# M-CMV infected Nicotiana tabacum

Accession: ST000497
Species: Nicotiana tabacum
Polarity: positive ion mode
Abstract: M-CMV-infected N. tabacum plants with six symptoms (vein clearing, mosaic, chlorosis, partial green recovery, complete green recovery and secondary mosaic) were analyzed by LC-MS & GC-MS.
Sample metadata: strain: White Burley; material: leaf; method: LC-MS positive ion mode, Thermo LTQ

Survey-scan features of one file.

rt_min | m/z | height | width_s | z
0.57 | 119.0 | 2.5e5 | 5 | -
0.57 | 232.9 | 2.4e5 | 4 | -
0.57 | 156.8 | 2.3e5 | 5 | -
0.57 | 133.0 | 1.7e5 | 5 | -
0.57 | 250.7 | 1.7e5 | 5 | 1
0.57 | 178.9 | 1.6e5 | 5 | -
0.57 | 248.8 | 1.4e5 | 5 | -
0.57 | 167.8 | 1.1e5 | 5 | -
0.57 | 246.9 | 8.9e4 | 5 | -
0.57 | 249.9 | 7.4e4 | 5 | -
0.57 | 134.2 | 6.9e4 | 5 | -
0.61 | 321.0 | 1.9e5 | 2 | 1
0.61 | 337.0 | 1.1e5 | 2 | -
0.61 | 186.8 | 7.0e4 | 3 | -
0.61 | 323.1 | 6.6e4 | 2 | -
0.62 | 404.8 | 1.3e5 | 2 | 1
0.62 | 488.8 | 9.9e4 | 2 | -
0.62 | 420.8 | 9.6e4 | 2 | -
0.62 | 84.9 | 6.5e4 | 5 | -
0.62 | 572.6 | 5.8e4 | 2 | -
0.63 | 290.9 | 8.4e5 | 2 | 1
0.63 | 206.9 | 7.4e5 | 2 | 1
0.63 | 168.8 | 6.3e5 | 2 | -
0.63 | 542.7 | 5.1e5 | 2 | 1
0.63 | 374.7 | 4.2e5 | 2 | -
0.63 | 458.7 | 3.4e5 | 2 | 1
0.63 | 292.9 | 3.1e5 | 3 | -
0.63 | 544.7 | 2.4e5 | 2 | 1
0.63 | 626.7 | 1.9e5 | 2 | -
0.63 | 710.5 | 1.4e5 | 2 | 1
0.63 | 460.8 | 1.4e5 | 2 | -
0.63 | 376.8 | 1.3e5 | 2 | -
0.63 | 794.6 | 8.4e4 | 2 | 1
0.63 | 546.8 | 7.4e4 | 2 | -
0.63 | 712.6 | 7.4e4 | 2 | 1
0.63 | 526.8 | 5.4e4 | 2 | -
0.65 | 280.9 | 1.1e5 | 2 | -
0.65 | 112.9 | 1.1e5 | 2 | -
0.65 | 532.8 | 1.0e5 | 1 | -
0.65 | 197.0 | 9.4e4 | 2 | -
0.65 | 283.0 | 8.3e4 | 2 | -
0.65 | 534.8 | 7.8e4 | 2 | 1
0.65 | 448.8 | 7.4e4 | 2 | -
0.65 | 198.9 | 6.3e4 | 2 | -
0.65 | 616.6 | 5.8e4 | 2 | -
0.65 | 325.3 | 5.7e4 | 2 | -
0.65 | 115.0 | 5.5e4 | 2 | -
0.65 | 185.0 | 8.8e5 | 1 | -
0.65 | 171.0 | 3.7e5 | 2 | -
0.65 | 175.2 | 3.3e5 | 2 | 1
0.65 | 172.1 | 1.4e5 | 1 | -
0.65 | 219.1 | 1.2e5 | 2 | -
0.65 | 263.1 | 9.6e4 | 1 | -
0.65 | 223.0 | 8.4e4 | 2 | -
0.65 | 210.1 | 6.4e4 | 2 | -
0.65 | 243.2 | 5.8e4 | 2 | -
0.65 | 173.1 | 5.5e4 | 2 | -
0.66 | 147.0 | 3.9e6 | 2 | -
0.66 | 134.0 | 8.7e5 | 2 | 1
0.66 | 225.1 | 4.9e5 | 2 | 1
0.66 | 133.0 | 4.6e5 | 2 | -
0.66 | 104.0 | 2.9e6 | 2 | 1
0.66 | 320.9 | 6.7e4 | 2 | -
0.67 | 277.2 | 5.3e4 | 1 | -
0.68 | 120.0 | 5.3e5 | 2 | 1
0.68 | 170.0 | 4.5e5 | 3 | -
0.68 | 339.2 | 2.0e5 | 2 | 1
0.68 | 202.0 | 1.8e5 | 3 | -
0.68 | 357.0 | 1.4e5 | 3 | 1
0.68 | 187.9 | 1.4e5 | 2 | 1
0.68 | 356.3 | 1.0e5 | 2 | -
0.68 | 307.1 | 8.6e4 | 2 | 1
0.68 | 187.1 | 6.9e4 | 4 | -
0.68 | 152.1 | 6.2e4 | 4 | -
0.68 | 338.3 | 5.6e4 | 2 | -
0.68 | 148.0 | 1.8e6 | 2 | 1
0.68 | 84.1 | 7.2e4 | 2 | -
0.69 | 357.2 | 9.9e4 | 4 | 1
0.69 | 265.0 | 7.2e4 | 1 | -
0.70 | 205.1 | 8.3e5 | 4 | 1
0.70 | 176.1 | 2.6e5 | 2 | 1
0.70 | 145.0 | 6.6e4 | 2 | -
0.70 | 169.1 | 3.6e5 | 2 | -
0.70 | 198.0 | 3.4e5 | 2 | 1
0.70 | 204.2 | 1.6e5 | 3 | -
0.70 | 309.2 | 1.1e5 | 2 | -
0.70 | 166.0 | 5.8e4 | 2 | -
0.72 | 137.0 | 3.3e5 | 3 | -
0.72 | 118.1 | 3.1e5 | 2 | 1
0.72 | 242.1 | 2.5e5 | 2 | 1
0.72 | 179.2 | 7.2e4 | 2 | -
0.72 | 180.1 | 5.3e4 | 3 | -
0.72 | 138.0 | 3.0e5 | 2 | 1
0.73 | 191.1 | 2.2e5 | 2 | 1
0.73 | 154.1 | 1.7e5 | 2 | -
0.73 | 93.0 | 1.2e5 | 4 | 1
0.73 | 160.1 | 1.1e5 | 2 | 1
0.73 | 373.3 | 5.9e4 | 3 | -
0.74 | 374.3 | 1.7e5 | 2 | -
0.74 | 132.1 | 5.7e4 | 2 | -
